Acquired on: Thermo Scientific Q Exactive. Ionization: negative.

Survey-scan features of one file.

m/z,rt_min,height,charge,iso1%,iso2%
351.166,5.15,4.3e4,-,-,-
148.052,5.15,4.1e4,-,-,-
103.004,5.16,3.1e5,-,-,-
250.076,5.16,1.1e5,-,-,-
156.027,5.16,6.5e4,-,-,-
166.062,5.16,6.3e4,-,-,-
134.036,5.16,3.8e4,-,-,-
331.097,5.16,3.5e4,-,-,-
80.917,5.16,3.5e4,-,-,-
391.197,5.16,3.4e4,-,-,-
141.070,5.17,3.6e5,-,-,-
184.073,5.17,3.4e5,-,-,-
371.160,5.17,2.9e5,-,-,-
378.142,5.17,1.9e5,-,-,-
118.970,5.17,1.4e5,-,-,-
565.229,5.17,1.2e5,-,-,-
187.080,5.17,1.1e5,-,-,-
94.972,5.17,7.0e4,-,-,-
381.150,5.17,5.9e4,-,-,-
223.798,5.17,5.7e4,-,-,-
225.027,5.17,5.3e4,-,-,-
377.146,5.17,5.0e4,-,-,-
247.101,5.17,4.1e4,-,-,-
235.119,5.17,3.8e4,-,-,-
219.037,5.17,3.4e4,-,-,-
375.202,5.17,3.3e4,-,-,-
154.062,5.18,2.4e5,-,-,-
247.068,5.18,2.3e5,-,-,-
220.049,5.18,1.9e5,-,-,-
147.030,5.18,1.5e5,-,-,-
100.031,5.18,1.1e5,-,-,-
131.045,5.18,8.9e4,-,-,-
108.029,5.18,7.8e4,-,-,-
197.808,5.18,5.3e4,-,-,-
377.130,5.18,5.2e4,-,-,-
212.835,5.18,5.2e4,-,-,-
192.958,5.18,5.2e4,-,-,-
195.811,5.18,4.9e4,-,-,-
115.004,5.18,4.3e4,-,-,-
243.082,5.18,4.1e4,-,-,-
409.103,5.18,3.9e4,-,-,-
122.045,5.18,3.7e4,-,-,-
225.796,5.18,3.5e4,-,-,-
249.069,5.18,3.4e4,-,-,-
114.936,5.19,2.9e5,-,-,-
215.092,5.19,2.1e5,-,-,-
244.094,5.19,9.5e4,-,-,-
195.077,5.19,8.7e4,-,-,-
267.079,5.19,7.7e4,-,-,-
221.800,5.19,7.3e4,-,-,-
485.633,5.19,6.0e4,-,-,-
118.023,5.19,5.9e4,-,-,-
179.056,5.19,5.2e4,-,-,-
87.027,5.19,4.8e4,-,-,-
84.022,5.19,3.7e4,-,-,-
197.082,5.19,3.7e4,-,-,-
120.046,5.19,3.2e4,-,-,-
289.050,5.20,1.8e5,-,-,-
222.046,5.20,5.9e4,-,-,-
125.855,5.20,4.9e4,-,-,-
288.054,5.20,4.7e4,-,-,-
416.142,5.20,4.1e4,-,-,-
78.959,5.20,3.4e4,-,-,-
73.020,5.20,3.2e4,-,-,-
160.842,5.20,3.2e4,-,-,-
138.860,5.21,1.4e5,-,-,-
175.061,5.21,1.1e5,-,-,-
183.060,5.21,7.0e4,-,-,-
145.014,5.21,5.5e4,-,-,-
185.045,5.21,3.6e4,-,-,-
83.001,5.22,7.5e4,-,-,-
123.858,5.22,6.3e4,-,-,-
77.015,5.22,4.7e4,-,-,-
229.144,5.22,3.2e4,-,-,-
124.905,5.23,9.0e4,-,-,-
133.014,5.23,4.6e4,-,-,-
214.833,5.23,3.7e4,-,-,-
144.030,5.23,3.5e4,-,-,-
119.026,5.23,3.2e4,-,-,-
141.071,5.24,3.4e5,-,-,-
233.103,5.24,1.0e5,-,-,-
185.158,5.24,6.8e4,-,-,-
248.198,5.24,4.3e4,-,-,-
163.908,5.24,3.3e4,-,-,-
144.992,5.24,3.2e4,-,-,-
171.103,5.25,2.5e5,-,-,-
267.999,5.25,4.8e4,-,-,-
252.074,5.25,3.4e4,-,-,-
210.076,5.26,4.9e4,-,-,-
216.099,5.26,4.8e4,-,-,-
78.919,5.26,3.6e4,-,-,-
182.921,5.27,1.5e5,-,-,-
127.001,5.28,1.8e5,-,-,-
123.947,5.28,5.3e4,-,-,-
305.023,5.29,1.2e5,-,-,-
76.012,5.29,3.7e4,-,-,-
83.049,5.30,6.5e4,-,-,-
125.945,5.30,3.8e4,-,-,-
125.018,5.30,3.4e4,-,-,-
160.061,5.30,3.2e4,-,-,-
